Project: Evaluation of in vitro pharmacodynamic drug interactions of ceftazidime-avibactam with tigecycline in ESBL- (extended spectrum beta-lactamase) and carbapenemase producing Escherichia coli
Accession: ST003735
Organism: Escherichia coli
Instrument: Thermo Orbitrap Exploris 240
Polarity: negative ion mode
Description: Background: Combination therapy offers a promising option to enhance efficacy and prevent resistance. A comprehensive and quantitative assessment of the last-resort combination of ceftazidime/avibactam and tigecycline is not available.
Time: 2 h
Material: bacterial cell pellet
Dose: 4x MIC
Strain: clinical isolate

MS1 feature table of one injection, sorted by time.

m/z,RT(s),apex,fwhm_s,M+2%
100.934,114,1.1e5,8,-
286.912,114,7.8e4,37,-
138.860,114,7.0e4,68,-
73.030,114,2.3e6,9,-
214.145,114,1.0e5,8,-
203.940,114,8.3e4,5,-
182.922,114,7.0e4,8,-
405.236,116,2.0e5,8,-
342.240,117,4.0e5,7,-
378.217,117,2.5e5,8,-
380.214,117,9.2e4,7,-
167.837,117,8.0e5,6,-
86.000,117,8.5e4,61,-
165.838,117,6.4e4,32,-
329.153,118,1.6e5,43,-
232.925,118,1.1e5,60,-
210.932,119,8.4e4,36,-
106.041,119,6.4e5,3,-
147.012,119,2.3e5,6,-
99.009,119,1.9e5,6,-
61.018,120,2.2e6,14,-
180.924,120,2.5e5,31,-
141.017,121,1.4e6,43,-
136.863,121,3.5e5,18,-
179.038,121,1.3e5,15,-
182.922,121,1.0e5,23,-
355.188,122,8.2e4,120,-
106.041,122,1.2e6,3,-
167.837,122,8.9e5,7,-
124.052,122,9.2e4,3,-
194.856,122,8.8e4,33,-
90.010,122,7.2e4,4,-
107.036,122,7.0e4,3,-
66.010,122,6.4e4,4,-
145.052,122,6.3e4,4,-
376.165,123,2.5e5,37,-
168.836,124,9.8e4,33,-
156.991,125,3.3e5,26,-
163.841,127,7.0e4,27,-
61.018,127,2.0e6,4,-
65.015,127,4.2e5,6,-
170.833,127,1.4e5,33,-
106.041,128,1.3e6,3,-
107.036,128,7.5e4,3,-
145.052,128,7.0e4,3,-
132.057,128,6.7e4,3,-
167.837,129,7.9e5,13,-
417.200,129,1.7e5,8,-
124.992,129,3.0e5,4,-
390.181,129,2.1e5,7,29
354.204,129,1.7e5,7,-
378.162,129,8.3e4,33,-
165.023,132,2.5e5,6,-
179.038,132,1.1e5,10,-
194.856,132,7.2e4,10,-
126.953,135,2.8e5,5,-
115.040,135,4.7e5,6,-
156.991,136,3.2e5,9,-
65.015,136,3.1e5,4,-
61.018,137,2.2e6,4,-
146.966,137,5.6e5,39,-
134.047,138,1.8e6,4,-
60.019,138,1.0e5,7,-
231.946,138,2.0e5,9,-
233.944,138,1.3e5,8,-
61.018,139,2.1e6,4,-
197.043,139,3.0e5,8,-
170.024,139,1.1e5,7,-
65.015,140,3.7e5,13,-
106.041,140,1.1e6,3,-
135.051,140,1.1e5,9,-
107.036,140,6.2e4,3,-
131.072,141,7.9e5,18,-
233.105,141,8.0e4,7,-
243.172,142,2.3e5,11,-
167.837,143,5.4e5,3,-
61.018,144,2.2e6,7,-
73.030,144,1.1e6,9,-
156.991,144,3.2e5,7,-
136.863,144,3.1e5,9,-
179.038,144,1.1e5,9,-
398.169,145,7.8e4,8,-
266.090,146,8.6e5,7,-
135.031,146,4.1e5,13,-
312.095,146,2.8e5,7,-
329.085,146,1.4e6,8,1
309.171,146,8.5e4,12,-
61.018,147,2.1e6,5,-
82.954,147,2.7e5,5,-
84.951,147,8.7e4,4,-
61.018,150,2.1e6,2,-
167.837,150,5.2e5,7,-
179.038,150,1.1e5,24,-
135.031,151,5.6e5,6,-
136.863,151,2.7e5,6,-
61.018,152,2.1e6,7,-
141.017,152,1.4e6,10,-
133.992,152,4.2e5,7,-
61.018,153,2.1e6,4,-
156.991,153,3.2e5,10,-
65.015,154,4.4e5,7,-
109.041,154,2.0e5,3,-
132.057,154,1.2e5,4,-
107.036,154,1.1e5,4,-
107.045,154,1.0e5,4,-
145.052,154,9.4e4,3,-
130.041,154,7.7e4,3,-
118.041,154,7.2e4,3,-
171.068,154,6.8e4,4,-
157.052,154,6.7e4,3,-
120.057,154,6.7e4,4,-
264.030,155,2.6e5,5,5
169.834,156,4.7e5,21,-
167.837,156,4.9e5,9,-
146.966,157,7.0e5,7,-
236.953,157,7.3e4,61,-
136.863,158,2.5e5,8,-
61.018,158,2.0e6,2,-
94.995,158,1.8e5,7,-
172.830,158,6.6e4,15,-
61.018,161,2.2e6,6,-
141.017,161,1.3e6,103,-
65.015,162,4.1e5,7,-
185.082,162,6.3e4,16,-
124.052,162,6.2e4,3,-
106.041,163,1.1e6,3,-
107.036,163,7.0e4,3,-
121.030,163,6.8e5,4,-
132.868,164,1.1e6,66,-
156.991,164,3.1e5,14,-
73.030,165,1.1e6,24,-
340.188,165,6.1e5,10,-
403.184,165,3.8e5,10,-
376.165,165,2.6e5,11,38
61.018,166,2.2e6,9,-
121.030,166,9.2e5,7,-
379.101,166,2.8e5,6,-
303.084,166,7.6e4,8,-
217.034,167,1.8e5,10,-
308.062,167,7.5e4,8,-
293.052,168,5.4e5,9,-
220.009,168,3.5e5,11,-
136.028,168,1.2e5,9,-
232.930,168,1.1e5,9,-
309.026,168,2.5e5,9,8
235.983,168,8.2e4,11,-
192.990,169,1.3e5,10,-
171.008,169,1.2e5,10,-
122.033,169,6.6e4,9,-
106.041,170,8.7e5,3,-
234.957,170,6.6e4,9,-
136.863,171,2.5e5,6,-
61.018,171,2.1e6,4,-
115.004,171,1.7e5,15,-
314.209,171,1.1e5,9,-
119.947,173,6.5e4,36,-
179.038,173,1.1e5,6,-
101.025,174,1.8e5,11,-
110.976,175,7.6e5,6,-
167.837,175,4.3e5,6,-
136.863,175,2.3e5,20,-
105.038,176,1.7e5,9,-
146.966,176,8.1e5,11,-
129.020,176,7.0e4,16,-
65.015,177,2.1e5,6,-
194.906,178,2.3e5,17,-
167.837,180,4.1e5,6,-
172.830,180,8.1e4,14,-
155.002,180,4.5e5,6,-
149.028,180,2.0e5,20,-
172.098,180,1.8e5,9,-
168.836,180,1.2e5,15,-
182.922,180,7.1e4,14,-
156.991,181,3.1e5,4,-
170.833,181,1.6e5,15,-
229.156,182,4.8e5,18,-
180.924,182,1.8e5,44,-
167.837,183,4.2e5,8,-
194.856,183,8.2e4,6,-
156.991,184,3.4e5,16,-
106.041,186,7.2e5,3,-
194.856,186,1.3e5,3,-
190.859,188,1.0e5,17,-
61.018,189,2.2e6,9,-
146.966,189,2.1e6,7,-
194.856,189,2.0e5,5,-
223.873,189,1.2e5,6,-
195.855,189,8.1e4,9,-
159.887,189,6.8e4,8,-
244.897,189,8.8e5,4,2
243.899,189,6.8e5,6,-
245.895,189,2.4e5,6,-
217.878,189,2.2e5,7,-
221.875,189,2.0e5,6,-
161.914,189,1.2e5,8,-
219.875,189,8.9e4,6,-
106.041,190,7.4e5,3,-
65.015,190,3.4e5,7,-
198.904,190,1.2e5,4,-
197.852,190,8.9e4,9,-
